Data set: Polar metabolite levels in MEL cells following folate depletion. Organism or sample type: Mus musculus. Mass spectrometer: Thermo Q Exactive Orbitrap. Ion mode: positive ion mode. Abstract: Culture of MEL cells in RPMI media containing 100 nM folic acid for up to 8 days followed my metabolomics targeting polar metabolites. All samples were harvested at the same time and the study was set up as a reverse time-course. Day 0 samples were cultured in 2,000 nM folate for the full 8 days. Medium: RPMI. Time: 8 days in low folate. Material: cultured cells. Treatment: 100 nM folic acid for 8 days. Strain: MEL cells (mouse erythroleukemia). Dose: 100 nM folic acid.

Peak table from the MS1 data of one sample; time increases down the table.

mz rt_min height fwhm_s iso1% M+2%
300.201 9.50 6.7e4 7 - -
394.078 9.52 4.1e5 18 10 -
483.109 9.52 3.4e5 11 - -
272.043 9.52 1.5e5 14 - -
492.112 9.54 6.3e5 14 - -
416.067 9.54 4.6e5 23 - -
568.053 9.54 4.0e5 23 - -
171.017 9.54 3.9e5 9 - -
233.076 9.54 3.0e5 14 - -
507.094 9.54 2.3e5 18 13 -
287.083 9.54 2.1e5 9 - -
167.154 9.54 1.7e5 14 - -
263.087 9.54 1.7e5 8 - -
279.686 9.54 1.3e5 7 - -
387.070 9.54 1.0e5 7 - -
412.138 9.54 9.8e4 7 - -
279.118 9.54 9.6e4 6 - -
404.112 9.54 9.6e4 9 - -
330.997 9.54 8.9e4 11 - -
396.027 9.54 8.4e4 7 - -
365.012 9.54 8.0e4 7 - -
396.987 9.54 7.8e4 5 - -
532.383 9.54 7.2e4 7 - -
315.019 9.54 7.2e4 7 - -
378.042 9.54 6.6e4 7 - -
344.065 9.54 6.3e4 11 - -
382.042 9.56 4.3e5 16 - -
222.097 9.58 6.5e5 18 - -
255.016 9.58 5.7e5 15 - -
379.087 9.58 4.9e5 27 - -
276.998 9.58 4.2e5 15 - -
266.087 9.58 3.9e5 6 - -
190.071 9.58 3.7e5 11 - -
399.012 9.58 3.5e5 12 - -
133.020 9.58 3.3e5 9 - -
146.980 9.58 3.0e5 16 - -
373.037 9.58 2.4e5 11 - -
159.149 9.58 1.7e5 14 - -
405.143 9.58 1.7e5 11 - -
253.065 9.58 1.5e5 7 - -
224.076 9.58 1.4e5 11 - -
450.104 9.58 1.2e5 9 - -
368.049 9.58 1.2e5 7 55 -
460.059 9.58 9.8e4 7 - -
398.016 9.58 8.6e4 7 - -
268.103 9.58 8.5e4 5 - -
456.208 9.58 8.2e4 7 - -
456.060 9.58 7.3e4 5 - -
482.403 9.58 6.1e4 7 - -
276.040 9.60 1.3e5 11 - -
113.023 9.62 6.2e5 18 - -
377.028 9.62 3.0e5 23 - -
237.006 9.62 2.9e5 16 - -
307.917 9.62 2.6e5 7 - -
309.112 9.62 2.3e5 7 - -
115.039 9.62 1.8e5 11 - -
282.063 9.62 1.8e5 3 - -
406.114 9.62 1.8e5 16 - -
430.064 9.62 1.6e5 9 - -
283.058 9.62 1.3e5 7 - -
348.044 9.62 1.0e5 5 - -
200.076 9.65 6.6e5 9 - -
308.239 9.65 6.5e5 8 - -
180.086 9.65 6.1e5 14 - -
207.061 9.65 4.3e5 25 - -
144.065 9.65 3.2e5 18 - -
307.083 9.65 2.7e5 5 - -
312.090 9.65 2.5e5 10 - -
250.093 9.65 2.4e5 20 - -
288.092 9.65 2.2e5 6 - -
491.112 9.65 1.8e5 5 - -
191.066 9.65 1.6e5 9 - -
265.104 9.65 9.6e4 7 - -
482.107 9.67 3.5e5 15 - -
370.004 9.67 2.7e5 11 - -
372.000 9.67 1.7e5 9 - -
506.092 9.69 7.0e5 8 - -
77.022 9.69 5.7e5 14 - -
76.020 9.69 5.5e5 11 - -
245.058 9.69 4.4e5 9 - -
291.064 9.69 3.5e5 9 - -
264.107 9.69 3.3e5 10 - -
290.080 9.69 3.2e5 10 - -
384.114 9.69 3.1e5 10 - -
114.091 9.69 1.7e5 9 - -
279.159 9.69 1.6e5 10 - -
466.099 9.69 1.5e5 9 - -
300.091 9.69 1.0e5 14 - -
266.122 9.69 1.0e5 7 - -
282.081 9.71 5.8e5 8 - -
637.156 9.73 6.9e5 11 - -
522.070 9.73 4.7e5 10 - -
308.270 9.73 4.5e5 12 - -
613.158 9.73 2.9e5 9 - -
309.128 9.73 2.0e5 8 - -
333.076 9.73 1.9e5 9 - -
519.178 9.73 1.7e5 14 - -
282.063 9.73 1.5e5 5 - -
110.057 9.77 4.9e5 14 - -
213.098 9.77 3.6e5 9 - -
256.013 9.77 2.4e5 11 - -
382.087 9.77 2.2e5 8 - -
545.129 9.77 1.9e5 9 - -
400.081 9.77 1.8e5 9 - -
290.068 9.77 1.5e5 5 - -
508.110 9.79 5.0e5 17 - -
362.039 9.79 2.5e5 7 - -
538.071 9.79 1.0e5 7 - -
346.062 9.80 4.9e5 17 - -
493.091 9.80 4.2e5 7 - -
421.110 9.80 3.8e5 14 - -
431.119 9.80 3.4e5 7 - -
346.038 9.80 2.2e5 5 - -
304.051 9.80 2.1e5 9 - -
494.159 9.80 2.0e5 7 - -
477.113 9.82 3.7e5 9 51 -
407.115 9.82 7.1e4 14 - -
369.094 9.82 5.7e4 18 - -
299.100 9.84 2.8e5 18 - -
71.073 9.84 2.7e5 11 - -
351.033 9.84 2.6e5 5 - -
382.074 9.84 2.4e5 9 - -
332.077 9.84 2.2e5 9 - -
353.095 9.88 6.7e5 7 6 3
103.058 9.88 6.5e5 14 - -
368.090 9.88 6.4e5 17 - -
389.121 9.88 6.3e5 9 27 -
500.149 9.88 5.7e5 9 - -
446.068 9.88 5.0e5 19 - -
297.588 9.88 3.2e5 5 - -
399.116 9.88 3.2e5 7 - -
279.686 9.88 2.8e5 7 - -
464.135 9.90 1.3e5 9 - -
333.060 9.92 7.2e5 11 5 -
427.105 9.92 7.1e5 10 6 -
480.113 9.92 6.5e5 8 8 -
395.161 9.92 3.5e5 16 - -
445.072 9.92 3.0e5 9 - -
664.115 9.92 2.7e5 11 - -
369.073 9.92 2.6e5 7 - -
420.319 9.92 2.5e5 7 - -
529.113 9.92 2.4e5 9 - -
470.144 9.92 2.0e5 11 - -
378.123 9.92 1.5e5 7 - -
516.125 9.94 1.6e5 14 - -
536.165 9.94 5.5e4 69 - -
339.064 9.94 5.3e4 9 - -
298.039 9.96 7.0e5 22 3 -
263.049 9.96 4.3e5 9 - -
85.028 9.96 4.2e5 14 - -
227.034 9.96 3.3e5 11 - -
318.176 9.96 1.8e5 7 - -
545.104 9.96 1.7e5 7 - -
509.113 9.96 1.6e5 7 - -
390.073 9.96 1.4e5 7 - -
405.198 9.97 5.8e4 11 - -
560.078 9.99 6.3e5 16 - -
159.076 9.99 6.3e5 11 - -
119.090 9.99 3.0e5 535 - -
244.081 9.99 2.7e5 9 - -
351.041 9.99 2.1e5 13 - -
389.111 9.99 1.8e5 9 - -
332.068 9.99 1.8e5 7 - -
383.039 9.99 1.3e5 11 - -
347.063 9.99 1.3e5 5 - -
324.216 9.99 1.2e5 215 - -
302.084 9.99 1.2e5 7 - -
285.119 9.99 1.2e5 16 - -
325.049 9.99 1.1e5 5 - -
278.087 9.99 1.0e5 7 - -
377.119 9.99 1.0e5 9 - -
450.119 9.99 9.8e4 7 - -
464.371 9.99 8.8e4 7 - -
374.096 10.01 1.5e5 11 - -
303.067 10.03 3.8e5 11 25 22
266.087 10.03 3.5e5 15 - -
194.066 10.03 2.5e5 18 - -
72.081 10.03 2.2e5 21 - -
219.097 10.03 2.2e5 11 - -
263.002 10.03 1.7e5 11 - -
319.045 10.03 1.6e5 9 - -
283.059 10.03 1.4e5 7 - -
482.198 10.03 1.3e5 11 - -
274.068 10.03 1.2e5 9 - -
319.090 10.03 1.1e5 7 - -
420.072 10.03 1.0e5 9 - -
327.008 10.03 9.4e4 298 - -
381.079 10.03 8.7e4 7 - -
366.024 10.03 8.7e4 7 - -
339.092 10.03 8.5e4 14 - -
436.104 10.03 7.9e4 7 - -
420.163 10.03 7.8e4 7 - -
283.190 10.03 7.6e4 7 - -
318.167 10.03 7.5e4 5 - -
290.080 10.03 7.4e4 7 - -
476.305 10.03 7.0e4 9 - -
308.185 10.03 7.0e4 5 - -
470.246 10.03 6.7e4 7 - -
508.079 10.03 6.5e4 5 - -
400.306 10.03 6.1e4 5 - -
289.051 10.05 2.4e5 9 - -
291.069 10.05 9.7e4 9 - -
197.041 10.07 5.1e5 11 - -
814.055 10.07 5.0e5 11 - -
132.066 10.07 4.3e5 27 - -
188.176 10.07 2.6e5 43 - -
114.091 10.07 2.5e5 164 - -
305.029 10.07 1.9e5 8 - -
309.129 10.07 1.9e5 16 7 -
353.120 10.07 1.9e5 10 - -
131.118 10.07 1.8e5 32 - -
180.087 10.07 1.7e5 11 - -
271.103 10.07 1.6e5 16 - -
297.043 10.07 1.6e5 11 - -
245.233 10.07 1.6e5 9 - -
122.071 10.07 1.5e5 11 - -
266.115 10.07 1.4e5 9 - -
420.332 10.07 1.2e5 7 - -
465.083 10.07 1.2e5 7 - -
345.140 10.07 1.2e5 11 - -
265.080 10.07 1.1e5 9 - -
444.308 10.07 1.1e5 7 - -
464.120 10.07 9.9e4 9 - -
323.002 10.07 9.3e4 7 - -
415.042 10.07 9.1e4 7 - -
286.113 10.07 9.1e4 11 - -
375.198 10.07 8.4e4 7 - -
364.064 10.07 8.2e4 9 - -
460.269 10.07 8.1e4 9 - -
344.227 10.07 7.8e4 7 - -
306.075 10.07 7.8e4 16 - -
328.125 10.07 7.5e4 9 - -
311.033 10.07 7.4e4 7 - -
537.166 10.07 7.2e4 7 - -
391.017 10.07 7.2e4 16 - -
438.379 10.07 6.9e4 7 - -
386.192 10.07 6.5e4 20 - -
260.115 10.07 6.4e4 7 - -
399.013 10.07 6.4e4 9 - -
332.046 10.09 2.5e5 13 9 7
476.161 10.09 8.6e4 9 - -
165.088 10.11 5.5e5 46 - -
450.005 10.11 5.4e5 13 26 -
156.027 10.11 3.5e5 9 - -
174.040 10.11 3.4e5 62 - -
159.149 10.11 3.2e5 127 - -
199.021 10.11 3.0e5 14 - -
360.150 10.11 2.7e5 17 8 -
178.009 10.11 2.4e5 9 - -
359.117 10.11 2.3e5 16 - -
302.063 10.11 2.0e5 15 - -
473.189 10.11 1.9e5 13 11 -
348.023 10.11 1.6e5 9 - -
365.105 10.11 1.6e5 10 - -
626.037 10.11 1.6e5 9 - -
168.138 10.11 1.4e5 14 - -
441.137 10.11 1.3e5 16 - -
348.044 10.11 1.2e5 7 - -
263.087 10.11 1.1e5 7 - -
116.053 10.11 1.0e5 18 - -
313.143 10.11 9.2e4 117 - -
310.077 10.11 9.1e4 7 - -
252.144 10.11 9.1e4 7 - -
352.055 10.11 8.1e4 7 - -
256.075 10.11 7.3e4 7 - -
347.121 10.11 7.1e4 7 - -
296.097 10.11 6.8e4 7 - -
252.108 10.11 6.6e4 11 - -
262.139 10.11 6.4e4 9 - -
481.061 10.11 6.2e4 9 - -
450.019 10.13 4.5e5 11 - -
522.136 10.15 3.2e5 11 17 -
89.107 10.15 2.9e5 18 - -
199.180 10.15 2.2e5 540 - -
182.165 10.15 1.8e5 104 - -
282.118 10.15 1.8e5 13 6 -
250.092 10.15 1.6e5 14 - -
256.013 10.15 1.1e5 17 - -
233.059 10.15 8.1e4 11 - -
291.130 10.15 7.2e4 9 - -
506.014 10.15 6.5e4 7 - -
465.993 10.15 6.2e4 5 - -
511.097 10.15 6.2e4 11 - -
544.118 10.15 6.2e4 7 - -
378.071 10.15 5.4e4 11 - -
276.167 10.15 5.3e4 9 - -
377.026 10.15 5.2e4 11 - -
417.048 10.15 5.1e4 9 - -
468.016 10.16 2.0e5 15 43 14
519.178 10.16 9.4e4 16 - -
310.113 10.18 5.3e5 25 14 -
361.051 10.18 4.6e5 10 10 -
491.032 10.18 3.7e5 16 30 14
249.063 10.18 3.2e5 14 - -
741.125 10.18 2.4e5 14 - -
279.159 10.18 2.3e5 255 - -
284.053 10.18 1.5e5 11 - -
234.108 10.18 1.4e5 11 - -
238.092 10.18 1.1e5 44 - -
221.003 10.18 1.0e5 11 - -
249.108 10.18 9.8e4 14 - -
329.005 10.18 9.3e4 241 - -
452.003 10.18 7.6e4 9 - -
462.111 10.18 6.4e4 11 - -
311.185 10.18 6.1e4 7 - -
283.165 10.18 5.8e4 9 - -
490.176 10.18 5.4e4 25 - -
520.182 10.18 5.4e4 7 - -
431.072 10.20 1.7e5 10 - -
340.027 10.22 3.6e5 34 - -
172.116 10.22 2.3e5 218 - -
746.301 10.22 1.9e5 9 - -
158.154 10.22 1.8e5 535 - -
946.148 10.22 1.6e5 9 - -
178.123 10.22 9.2e4 9 - -
300.084 10.22 8.7e4 10 - -
256.175 10.22 8.3e4 110 - -
282.063 10.22 7.9e4 7 - -
273.119 10.22 7.0e4 9 - -
339.048 10.22 6.5e4 9 - -
251.166 10.22 6.0e4 7 - -
434.335 10.22 5.3e4 7 - -
755.141 10.26 3.5e5 16 28 -
572.067 10.26 2.2e5 11 - -
428.179 10.26 1.8e5 10 33 -
240.107 10.26 1.8e5 18 - -
112.050 10.26 1.7e5 18 - -
172.072 10.26 1.5e5 14 - -
164.055 10.26 1.4e5 14 - -
689.046 10.26 1.1e5 9 - -
337.041 10.26 6.8e4 9 - -
426.991 10.26 5.8e4 5 - -
526.431 10.26 5.6e4 14 - -
279.119 10.26 5.1e4 7 - -
405.009 10.28 5.5e5 13 12 3
325.043 10.28 1.8e5 14 - -
130.159 10.30 3.5e5 229 - -
274.092 10.30 3.0e5 10 5 -
168.065 10.30 2.8e5 18 - -
181.083 10.30 2.1e5 18 - -
646.042 10.30 2.0e5 14 - -
813.874 10.30 1.5e5 11 - -
791.153 10.30 1.3e5 14 - -
105.110 10.30 1.3e5 28 - -
187.080 10.30 1.2e5 14 - -
761.587 10.30 1.0e5 11 - -
616.073 10.30 9.5e4 11 - -
813.683 10.30 8.7e4 14 - -
148.109 10.30 8.3e4 9 - -
437.346 10.30 6.9e4 11 - -
237.196 10.30 6.5e4 53 - -
259.238 10.30 6.1e4 18 - -
400.243 10.30 5.9e4 11 - -
254.175 10.30 5.6e4 7 - -
314.084 10.30 5.5e4 11 - -
262.165 10.30 5.4e4 7 - -
255.047 10.30 5.3e4 7 - -
311.269 10.30 5.1e4 7 - -
144.066 10.34 3.5e5 18 - -
256.094 10.34 2.7e5 23 - -
652.052 10.34 2.4e5 18 - -
332.156 10.34 2.0e5 13 - -
204.098 10.34 1.5e5 37 - -
139.050 10.34 1.4e5 263 - -
637.136 10.34 1.3e5 11 - -
653.146 10.34 1.3e5 11 - -
126.055 10.34 1.2e5 21 - -
241.154 10.34 1.1e5 204 - -
322.017 10.34 1.0e5 14 - -
308.062 10.34 9.8e4 14 - -
87.092 10.34 9.8e4 134 - -
124.041 10.34 9.3e4 41 - -
308.109 10.34 8.5e4 18 - -
316.284 10.34 8.4e4 7 - -
247.048 10.34 7.9e4 32 - -
148.069 10.34 7.6e4 11 - -
230.139 10.34 6.8e4 51 - -
456.201 10.34 5.6e4 16 - -
311.149 10.34 5.3e4 7 - -
431.384 10.35 1.3e5 165 - -
319.125 10.35 7.1e4 9 - -
171.005 10.37 2.4e5 14 - -
292.102 10.37 2.3e5 13 - -
167.154 10.37 2.2e5 115 - -
868.137 10.37 1.8e5 14 - -
289.248 10.37 1.2e5 51 - -
173.021 10.37 1.1e5 9 - -
428.275 10.37 1.0e5 157 - -
300.201 10.37 7.3e4 210 - -
238.111 10.37 6.4e4 32 - -
532.384 10.37 6.3e4 67 - -
251.166 10.37 6.1e4 5 - -
261.108 10.37 5.3e4 11 - -
191.066 10.41 6.8e5 14 - -
282.035 10.41 2.3e5 11 - -
195.123 10.41 1.7e5 453 - -
372.238 10.41 1.2e5 102 - -
708.512 10.41 1.1e5 106 - -
229.199 10.41 1.0e5 220 - -
242.042 10.41 1.0e5 9 - -
